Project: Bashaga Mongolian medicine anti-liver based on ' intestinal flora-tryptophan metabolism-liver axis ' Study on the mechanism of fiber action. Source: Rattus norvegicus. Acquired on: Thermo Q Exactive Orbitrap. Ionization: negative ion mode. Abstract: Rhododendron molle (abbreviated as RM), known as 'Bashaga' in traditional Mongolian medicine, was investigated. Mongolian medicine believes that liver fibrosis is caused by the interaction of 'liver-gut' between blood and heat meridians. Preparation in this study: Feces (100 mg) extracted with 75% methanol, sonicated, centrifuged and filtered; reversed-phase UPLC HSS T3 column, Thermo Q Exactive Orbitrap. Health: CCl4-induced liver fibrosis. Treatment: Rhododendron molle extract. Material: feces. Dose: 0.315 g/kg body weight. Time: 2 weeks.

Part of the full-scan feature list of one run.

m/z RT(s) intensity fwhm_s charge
153.030 148 1.1e5 9 -
262.129 148 9.7e4 14 -
139.050 148 9.3e4 11 -
399.114 148 9.3e4 12 -
305.081 148 8.6e4 9 -
208.028 148 8.5e4 17 -
305.135 148 7.4e4 12 -
519.156 148 7.2e4 17 -
231.098 148 7.1e4 8 -
250.039 148 7.0e4 8 -
242.078 148 6.3e4 11 -
172.097 148 5.9e4 14 -
250.003 148 5.6e4 8 -
289.140 148 5.4e4 8 -
261.941 148 4.9e4 13 -
309.040 148 4.8e4 10 -
234.007 148 4.8e4 23 -
198.088 148 4.6e4 10 -
269.879 148 4.2e4 8 -
285.942 148 4.0e4 12 -
215.140 148 3.8e4 13 -
165.022 148 3.8e4 8 -
224.023 148 3.8e4 8 -
289.936 148 3.5e4 14 -
263.034 148 3.3e4 10 -
171.946 151 9.7e4 9 -
635.203 151 4.9e4 12 -
244.119 151 3.8e4 12 -
261.145 151 3.6e4 12 -
233.947 151 3.4e4 12 -
205.028 153 9.5e4 10 -
281.125 153 8.9e4 10 -
236.067 153 3.9e4 14 -
148.043 155 2.4e5 10 -
275.125 155 1.5e5 14 1
293.974 155 1.4e5 10 -
280.104 155 1.2e5 10 -
329.955 155 5.1e4 6 -
119.906 155 4.9e4 21 -
233.952 155 4.8e4 8 -
122.023 156 4.1e5 10 -
136.890 156 3.5e5 37 -
137.034 156 3.1e5 10 -
221.949 156 2.5e5 8 -
174.040 156 2.1e5 12 -
143.045 156 1.0e5 10 -
175.071 156 7.5e4 10 -
132.065 156 7.0e4 17 -
240.924 156 6.9e4 8 -
267.955 156 5.6e4 8 -
204.123 156 5.4e4 12 -
310.964 156 5.0e4 8 -
273.966 156 4.9e4 8 -
292.966 156 4.8e4 8 -
137.891 156 4.8e4 31 -
236.960 156 4.4e4 8 -
511.178 156 3.7e4 8 -
207.930 159 5.7e5 52 -
261.851 159 2.3e5 52 -
252.916 159 1.8e5 17 -
272.089 159 1.8e5 16 -
146.922 159 1.2e5 65 -
199.850 159 8.0e4 52 -
309.856 159 7.5e4 14 -
132.899 159 5.7e4 37 -
217.860 159 4.9e4 50 -
116.923 159 4.0e4 17 -
116.932 159 3.8e4 29 -
114.933 161 2.9e5 57 -
144.922 161 2.8e5 67 -
116.920 161 1.6e5 88 -
352.854 161 1.3e5 14 -
145.930 161 9.4e4 46 -
163.940 161 4.9e4 63 -
117.918 161 4.6e4 44 -
233.930 161 4.3e4 12 -
132.922 163 1.0e5 33 -
542.184 163 6.3e4 19 -
797.255 163 5.9e4 10 -
164.057 165 5.7e5 6 -
147.029 165 5.1e5 10 -
202.119 165 4.9e5 8 -
257.971 165 4.2e5 6 -
216.098 165 2.3e5 8 -
179.001 165 2.0e5 10 -
259.987 165 1.7e5 8 -
266.946 165 1.7e5 6 -
108.019 165 1.5e5 8 -
198.088 165 1.2e5 8 -
299.136 165 1.2e5 10 -
246.109 165 1.1e5 8 -
133.049 165 1.1e5 19 -
229.119 165 1.1e5 19 -
258.109 165 1.1e5 10 -
399.115 165 1.0e5 8 -
329.147 165 8.6e4 13 -
350.110 165 7.5e4 15 -
268.050 165 6.3e4 15 -
193.071 165 5.8e4 11 -
457.120 167 5.1e5 8 1
307.097 167 4.6e5 10 1
274.093 167 4.5e5 10 -
291.018 167 4.2e5 12 -
268.997 167 4.1e5 8 -
287.982 167 3.5e5 8 -
269.125 167 3.4e5 8 -
232.082 167 3.0e5 14 -
320.044 167 2.7e5 10 -
320.099 167 2.6e5 8 -
154.050 167 2.5e5 8 -
186.040 167 2.5e5 8 -
129.018 167 2.4e5 10 -
253.039 167 2.1e5 12 -
313.141 167 2.1e5 10 -
217.017 167 2.1e5 10 -
301.104 167 2.1e5 12 -
277.039 167 2.0e5 12 -
171.910 167 1.9e5 67 -
289.140 167 1.9e5 10 -
325.997 167 1.9e5 6 -
265.119 167 1.8e5 8 -
237.007 167 1.7e5 10 -
173.092 167 1.7e5 10 -
324.130 167 1.6e5 8 -
222.044 167 1.6e5 8 -
302.136 167 1.6e5 12 -
227.023 167 1.5e5 17 -
224.092 167 1.5e5 10 -
195.033 167 1.5e5 10 -
228.099 167 1.5e5 17 -
152.034 167 1.4e5 10 -
260.078 167 1.4e5 12 -
593.231 167 1.4e5 8 -
167.037 167 1.4e5 8 -
225.043 167 1.4e5 8 -
365.156 167 1.3e5 8 -
207.033 167 1.3e5 17 -
259.039 167 1.3e5 10 -
335.092 167 1.2e5 10 -
294.120 167 1.2e5 10 -
294.029 167 1.1e5 10 -
305.081 167 1.1e5 15 -
216.051 167 1.1e5 10 -
239.023 167 1.0e5 8 -
328.151 167 1.0e5 8 -
319.097 167 1.0e5 12 -
270.109 167 1.0e5 12 -
300.120 167 9.6e4 10 -
189.040 167 9.5e4 12 -
242.114 167 9.0e4 15 -
321.075 167 8.9e4 10 -
240.088 167 8.6e4 29 -
210.077 167 8.4e4 21 -
205.017 167 8.3e4 17 -
337.070 167 8.3e4 10 -
220.082 167 7.6e4 12 -
298.141 167 7.4e4 21 -
248.077 167 7.3e4 10 -
201.040 167 7.2e4 19 -
266.034 167 7.1e4 10 -
883.294 167 7.0e4 10 -
246.062 167 6.9e4 8 -
543.192 167 6.6e4 8 -
286.104 167 6.2e4 8 -
333.131 167 6.2e4 10 -
281.114 167 6.0e4 25 -
164.034 167 5.6e4 8 -
252.099 167 5.2e4 10 -
315.156 167 4.9e4 10 -
356.146 167 4.6e4 17 -
312.156 167 4.2e4 15 -
204.980 169 5.5e5 6 -
259.130 169 5.3e5 10 -
204.087 169 4.7e5 8 -
230.067 169 4.2e5 10 -
321.028 169 3.9e5 8 -
307.049 169 3.8e5 8 -
248.023 169 3.2e5 12 -
281.034 169 3.1e5 10 -
355.099 169 2.9e5 6 -
234.007 169 2.9e5 10 -
200.056 169 2.8e5 17 -
279.018 169 2.8e5 12 -
340.151 169 2.8e5 8 -
180.052 169 2.7e5 12 -
250.039 169 2.6e5 17 -
273.073 169 2.5e5 10 -
221.012 169 2.4e5 10 -
266.089 169 2.4e5 6 -
223.028 169 2.3e5 10 -
349.161 169 2.0e5 10 -
209.012 169 2.0e5 12 -
234.098 169 2.0e5 10 -
272.078 169 1.9e5 12 -
170.045 169 1.9e5 25 -
285.109 169 1.8e5 15 -
265.039 169 1.8e5 23 -
174.076 169 1.8e5 15 -
203.055 169 1.8e5 12 -
278.034 169 1.8e5 21 -
